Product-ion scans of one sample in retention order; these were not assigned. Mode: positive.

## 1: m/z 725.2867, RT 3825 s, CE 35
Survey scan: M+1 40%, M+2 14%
MZ  rel. int.
449.1333  13
519.2162  10
519.7224  8
527.2246  7
561.1992  15
562.9583  8
596.2478  100
597.2505  21
614.3302  26
707.2679  13

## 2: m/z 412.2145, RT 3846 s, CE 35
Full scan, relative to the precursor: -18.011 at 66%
MZ  rel. int.
127.0219  5
138.9920  5
236.7863  5
283.0748  100
296.3261  6
337.0856  19
356.8915  8
371.2911  4
383.0016  5
393.2073  8

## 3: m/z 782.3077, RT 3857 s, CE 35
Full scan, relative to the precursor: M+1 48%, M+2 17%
MZ  rel. int.
277.1612  18
285.0529  14
302.0799  19
377.1121  54
488.1436  15
506.1537  100
507.1565  19
517.7178  9
653.2663  91
654.2701  51

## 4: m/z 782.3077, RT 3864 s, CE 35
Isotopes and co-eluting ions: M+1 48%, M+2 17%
MZ  rel. int.
277.1617  9
285.0539  5
302.0807  6
359.1023  7
377.1127  23
506.1554  32
578.2366  11
653.2679  100
654.2718  39
707.2800  8

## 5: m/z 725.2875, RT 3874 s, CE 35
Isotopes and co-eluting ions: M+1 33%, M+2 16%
MZ  rel. int.
270.1523  6
277.1617  2
398.1826  4
509.2153  3
527.2255  8
560.3235  1
563.8367  2
578.2375  20
596.2476  100
614.3109  4

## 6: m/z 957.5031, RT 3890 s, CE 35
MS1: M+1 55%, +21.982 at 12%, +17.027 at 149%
MZ  rel. int.
517.7177  38
560.7643  41
561.1963  100
563.8372  39
614.3235  99
614.7403  42
677.0243  53
747.1024  48
789.8382  58
843.1070  83

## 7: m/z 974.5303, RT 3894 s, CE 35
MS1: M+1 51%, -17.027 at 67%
MZ  rel. int.
517.7218  62
517.9720  27
519.9627  36
562.0750  30
563.8359  35
614.3142  100
673.2245  39
843.0991  61
959.6943  54
964.8326  72

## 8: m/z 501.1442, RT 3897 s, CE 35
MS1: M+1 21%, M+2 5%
MZ  rel. int.
209.1657  53
357.7311  47
433.3519  48
443.5452  49
455.2922  56
481.1334  100
481.4606  41
481.7768  72
487.4111  79
495.2687  41

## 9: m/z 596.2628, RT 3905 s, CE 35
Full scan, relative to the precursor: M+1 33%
MZ  rel. int.
389.2069  10
435.1955  22
481.1350  7
482.1043  6
516.8527  6
517.3506  6
519.2156  12
562.9537  17
563.8329  8
564.2401  100

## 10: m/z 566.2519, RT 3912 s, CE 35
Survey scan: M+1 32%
MZ  rel. int.
418.1900  12
435.1967  19
436.1990  100
483.0753  16
490.2109  18
520.4639  14
560.3231  12
562.0715  13
562.9556  33
563.8351  13

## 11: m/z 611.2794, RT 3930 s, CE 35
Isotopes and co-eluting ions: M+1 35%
MZ  rel. int.
453.1155  96
480.4967  21
516.9797  21
517.7195  42
561.1956  21
562.9496  25
563.8380  28
575.2650  33
579.2571  38
593.2731  100

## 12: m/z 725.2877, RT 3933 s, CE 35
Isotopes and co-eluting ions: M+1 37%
MZ  rel. int.
277.1619  10
320.0914  9
449.1358  15
517.7197  14
562.0769  8
562.9548  23
596.2480  100
614.2883  22
614.7457  9
673.2178  12

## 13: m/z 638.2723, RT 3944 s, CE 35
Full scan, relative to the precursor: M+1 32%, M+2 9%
MZ  rel. int.
459.1959  100
477.2076  26
481.1337  8
491.2222  66
509.2332  56
517.7255  8
563.2437  30
606.2494  14
614.2891  16
614.7418  8

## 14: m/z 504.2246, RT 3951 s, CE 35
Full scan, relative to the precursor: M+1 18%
MZ  rel. int.
135.9489  26
146.1274  22
250.8963  21
264.2398  23
308.0902  100
394.8368  23
429.6922  88
430.1942  94
480.4930  68
481.1353  49

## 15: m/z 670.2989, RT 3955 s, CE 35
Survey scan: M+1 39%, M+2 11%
MZ  rel. int.
331.1906  10
431.2011  13
491.2223  91
505.2378  18
509.2329  100
523.2489  52
541.2587  36
563.2440  9
595.2708  36
638.2764  52

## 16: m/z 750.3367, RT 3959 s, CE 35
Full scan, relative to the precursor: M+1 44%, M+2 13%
MZ  rel. int.
379.1274  3
517.7173  4
519.2150  3
561.1963  3
562.9550  4
603.2830  100
604.2863  22
614.3084  5
614.7419  2
621.2939  13

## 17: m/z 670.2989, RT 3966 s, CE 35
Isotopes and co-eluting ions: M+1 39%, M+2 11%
MZ  rel. int.
491.2220  99
505.2370  12
509.2330  100
517.7181  14
519.2130  10
523.2483  64
541.2594  58
562.9576  17
595.2717  35
614.2991  17

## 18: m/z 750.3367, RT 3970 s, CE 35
MZ  rel. int.
276.1189  2
379.1283  4
475.2266  6
508.1716  2
586.2590  2
603.2846  100
604.2884  34
605.2877  7
621.2960  12
622.2996  4

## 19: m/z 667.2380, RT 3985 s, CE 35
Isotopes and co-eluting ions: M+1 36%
MZ  rel. int.
356.2381  18
394.9173  37
517.4826  13
517.7197  76
519.5886  27
520.3470  18
520.4709  19
520.7212  25
583.3452  14
614.3082  100

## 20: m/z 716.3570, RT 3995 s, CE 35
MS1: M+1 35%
MZ  rel. int.
409.2735  5
466.2775  2
484.2869  3
561.1996  2
562.9563  2
569.3057  100
587.3169  8
614.7442  3
641.3272  4
673.2234  1

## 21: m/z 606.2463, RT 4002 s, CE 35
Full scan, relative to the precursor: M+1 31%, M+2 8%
MZ  rel. int.
394.9155  16
479.8516  8
517.7205  28
518.3416  8
518.6006  7
519.5967  7
520.4663  10
520.7156  11
531.2174  100
561.1996  21

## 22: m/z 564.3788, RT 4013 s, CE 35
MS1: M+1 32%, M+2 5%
MZ  rel. int.
177.0547  71
248.1280  27
300.2327  24
317.2594  100
388.3324  28
394.9232  21
435.1951  53
489.2067  28
517.7201  23
561.2029  21

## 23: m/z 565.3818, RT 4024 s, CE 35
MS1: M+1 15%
MZ  rel. int.
384.0870  16
386.1969  25
396.0862  7
417.1847  9
435.1955  100
436.1990  12
489.2069  47
490.2115  9
517.7224  8
562.9557  8

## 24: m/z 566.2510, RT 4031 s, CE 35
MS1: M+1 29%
MZ  rel. int.
271.0603  26
385.0904  11
387.1990  14
394.9292  17
433.1136  36
435.1955  23
436.1993  100
490.2097  47
517.7206  25
519.2169  14

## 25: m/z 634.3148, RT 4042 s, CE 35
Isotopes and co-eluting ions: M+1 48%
MZ  rel. int.
209.0626  19
359.2033  88
360.2065  26
385.2189  13
402.2452  22
403.2486  7
488.2461  12
505.2724  100
506.2755  28
559.2827  9

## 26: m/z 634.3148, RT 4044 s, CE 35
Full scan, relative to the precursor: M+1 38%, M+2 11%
MZ  rel. int.
394.9271  47
507.2797  47
517.4757  21
519.9677  23
520.3345  43
520.7161  31
562.0732  28
562.9517  72
614.3239  100
614.7443  48

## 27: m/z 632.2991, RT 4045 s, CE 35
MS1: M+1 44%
MZ  rel. int.
394.9293  56
480.4929  31
481.1386  41
517.7216  100
518.3472  45
519.2094  62
520.4653  50
561.2028  40
562.9524  60
610.5742  33

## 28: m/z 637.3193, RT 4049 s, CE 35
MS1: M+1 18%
MZ  rel. int.
394.9452  72
480.4922  60
507.2789  91
508.2722  98
517.7195  100
519.2122  85
520.4639  58
520.7161  56
562.0759  48
562.9537  86

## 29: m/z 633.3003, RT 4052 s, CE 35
MZ  rel. int.
450.5107  49
480.4977  49
516.9752  62
519.7201  54
561.1996  63
562.9572  58
563.8369  62
610.5732  56
612.6519  74
614.7453  100

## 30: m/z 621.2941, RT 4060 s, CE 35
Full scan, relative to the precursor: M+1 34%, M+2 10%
MZ  rel. int.
250.0858  1
318.1887  1
379.1286  1
457.2157  1
474.2423  100
475.2267  14
492.2531  2

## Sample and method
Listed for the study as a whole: Petroselinum crispum, blank sample
Acquired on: LTQ-FT (Thermo Fisher Scientific)
This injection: cultivar: Paramount; treatment: cultivation shelf grown; tissue: root; organism: Petroselinum crispum
Data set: LC-MS analysis of parsley
